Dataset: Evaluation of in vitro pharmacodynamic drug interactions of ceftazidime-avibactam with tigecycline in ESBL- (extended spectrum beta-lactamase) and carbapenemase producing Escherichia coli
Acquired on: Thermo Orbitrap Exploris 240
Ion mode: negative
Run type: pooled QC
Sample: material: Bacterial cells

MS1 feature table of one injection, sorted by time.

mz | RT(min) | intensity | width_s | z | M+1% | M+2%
172.7999 | 7.67 | 1.3e5 | 6 | - | - | -
178.8265 | 7.67 | 9.4e4 | 4 | - | - | -
173.8313 | 7.68 | 2.0e6 | 11 | - | - | -
61.0181 | 7.68 | 1.8e6 | 8 | - | - | -
166.8353 | 7.68 | 1.2e6 | 11 | - | - | -
141.0171 | 7.68 | 9.1e5 | 5 | - | - | -
165.8375 | 7.68 | 8.2e5 | 13 | - | - | -
259.8163 | 7.68 | 5.8e5 | 7 | - | - | -
217.0031 | 7.68 | 3.4e5 | 12 | - | - | -
221.8006 | 7.68 | 3.0e5 | 7 | - | - | -
156.9910 | 7.68 | 2.7e5 | 7 | - | - | -
234.9759 | 7.68 | 1.7e5 | 11 | - | - | -
189.8615 | 7.68 | 1.7e5 | 9 | - | - | -
255.8222 | 7.69 | 1.7e6 | 7 | - | - | -
257.8193 | 7.69 | 1.6e6 | 7 | - | - | -
136.8633 | 7.69 | 1.3e6 | 14 | - | - | -
123.9022 | 7.69 | 6.0e5 | 11 | - | - | -
175.8284 | 7.69 | 5.8e5 | 10 | - | - | -
169.8338 | 7.69 | 4.3e5 | 8 | - | - | -
201.0256 | 7.69 | 3.1e5 | 11 | 1 | 11 | 18
219.8455 | 7.69 | 2.9e5 | 7 | - | - | -
265.0750 | 7.69 | 2.3e5 | 11 | - | - | -
225.7960 | 7.69 | 2.0e5 | 6 | - | - | -
221.8425 | 7.69 | 2.0e5 | 8 | - | - | -
180.0879 | 7.69 | 1.8e5 | 6 | - | - | -
146.0461 | 7.69 | 1.6e5 | 6 | - | - | -
258.8190 | 7.69 | 1.5e5 | 4 | - | - | -
261.8924 | 7.69 | 1.4e5 | 5 | - | - | -
172.8623 | 7.69 | 1.3e5 | 5 | - | - | -
171.8307 | 7.69 | 1.0e5 | 8 | - | - | -
261.8132 | 7.69 | 9.9e4 | 5 | - | - | -
253.8269 | 7.69 | 9.8e4 | 8 | - | - | -
297.8692 | 7.69 | 9.2e4 | 5 | - | - | -
299.8662 | 7.69 | 8.8e4 | 4 | - | - | -
182.9302 | 7.70 | 1.2e6 | 8 | 1 | 12 | 43
155.9113 | 7.70 | 9.9e5 | 8 | - | - | -
209.9492 | 7.70 | 5.0e5 | 6 | 1 | 17 | 20
223.7985 | 7.70 | 3.5e5 | 6 | - | - | -
171.1028 | 7.70 | 1.2e5 | 4 | - | - | -
256.8221 | 7.70 | 9.5e4 | 9 | - | - | -
